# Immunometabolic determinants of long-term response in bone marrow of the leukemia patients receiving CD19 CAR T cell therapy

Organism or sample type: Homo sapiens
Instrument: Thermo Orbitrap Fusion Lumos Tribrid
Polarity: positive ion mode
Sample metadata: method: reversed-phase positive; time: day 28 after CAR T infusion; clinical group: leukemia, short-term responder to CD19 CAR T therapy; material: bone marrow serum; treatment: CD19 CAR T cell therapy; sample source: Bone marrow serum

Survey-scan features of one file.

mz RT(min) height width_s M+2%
652.4737 10.33 2.1e6 7 -
530.3244 10.33 1.4e6 3 -
178.2905 10.33 1.3e6 8 -
102.5085 10.33 8.2e5 74 -
546.2307 10.33 7.1e5 5 -
580.4299 10.33 6.5e5 8 -
447.3469 10.33 6.1e5 30 -
782.5682 10.34 5.1e6 94 -
113.0166 10.34 2.6e6 3 -
512.5038 10.34 1.7e6 2 -
747.5335 10.34 1.3e6 9 -
766.5309 10.34 9.4e5 4 -
484.3661 10.34 9.0e5 5 -
728.8440 10.34 8.5e5 9 -
582.4154 10.34 7.6e5 8 -
664.4599 10.34 6.9e5 10 -
811.6038 10.34 6.9e5 53 -
528.7833 10.34 6.7e5 4 -
768.5527 10.34 6.5e5 15 -
950.6978 10.34 6.4e5 6 -
631.1132 10.34 6.0e5 11 -
1043.7019 10.34 5.9e5 10 -
178.2872 10.35 3.0e6 4 -
227.2007 10.35 2.9e6 3 -
350.2901 10.35 1.6e6 2 -
725.5208 10.35 1.5e6 8 -
355.2456 10.35 1.2e6 3 -
722.5025 10.35 1.2e6 5 -
269.1168 10.35 1.2e6 3 -
730.5380 10.35 1.1e6 59 -
333.2636 10.35 1.0e6 2 -
255.0839 10.36 2.9e6 3 -
678.4767 10.36 1.0e6 4 -
537.2270 10.36 9.2e5 3 -
268.6178 10.36 8.6e5 3 -
616.4390 10.36 7.1e5 10 -
115.9640 10.37 4.2e6 6 -
101.5087 10.37 2.2e6 6 -
820.5808 10.37 5.8e5 7 -
557.4131 10.38 1.5e6 7 -
634.4526 10.38 1.1e6 3 -
550.8152 10.38 1.1e6 11 -
726.0222 10.38 9.0e5 8 -
729.1803 10.38 7.0e5 4 -
590.4265 10.39 1.2e6 4 -
630.9623 10.39 1.1e6 8 -
550.3166 10.39 7.6e5 9 -
113.0166 10.40 2.6e6 4 -
339.2893 10.40 1.4e6 6 -
546.4002 10.40 1.2e6 5 -
379.7427 10.40 9.9e5 49 -
728.5083 10.40 7.9e5 5 -
798.5668 10.40 7.8e5 7 -
321.1660 10.40 7.5e5 6 -
784.5820 10.41 1.8e6 80 -
384.3473 10.41 8.4e5 4 -
321.2789 10.41 8.0e5 5 -
535.9020 10.41 7.0e5 8 -
714.1693 10.41 6.3e5 10 -
320.1679 10.42 1.7e6 11 -
403.1364 10.42 1.2e6 6 -
112.5195 10.42 1.2e6 5 -
828.6110 10.42 8.9e5 48 -
502.3742 10.42 8.5e5 6 -
117.9697 10.42 8.0e5 21 -
805.5561 10.42 6.1e5 8 -
553.1868 10.42 6.0e5 7 -
123.0804 10.43 3.3e6 3 -
630.4605 10.43 1.5e6 8 -
756.5531 10.43 2.7e6 98 -
178.2875 10.43 2.2e6 2 -
703.5075 10.43 1.4e6 7 -
776.5551 10.43 9.9e5 8 -
521.4194 10.43 8.3e5 2 -
458.3476 10.43 7.4e5 3 -
405.1523 10.43 7.0e5 3 -
602.0983 10.43 6.0e5 5 -
228.2324 10.44 3.6e6 3 -
438.2979 10.44 3.2e6 4 -
702.5624 10.44 2.3e6 95 -
535.4000 10.44 1.1e6 7 -
650.4617 10.44 6.9e5 7 -
713.8349 10.44 6.0e5 5 -
777.5411 10.44 5.8e5 5 -
311.1626 10.45 2.5e6 11 -
608.4477 10.45 1.5e6 6 -
553.3315 10.45 1.1e6 9 -
380.3007 10.45 1.0e6 5 -
506.3604 10.45 8.9e5 13 -
538.4835 10.45 6.1e5 3 -
101.5087 10.46 2.5e6 8 -
362.6241 10.46 8.4e5 10 -
320.6691 10.46 6.9e5 8 -
732.5461 10.46 6.6e5 2 -
699.1592 10.46 6.2e5 7 -
115.9640 10.47 4.0e6 4 -
758.5683 10.47 2.9e6 85 -
207.0175 10.47 1.9e6 92 -
166.9888 10.47 1.4e6 74 -
140.9911 10.47 1.3e6 99 -
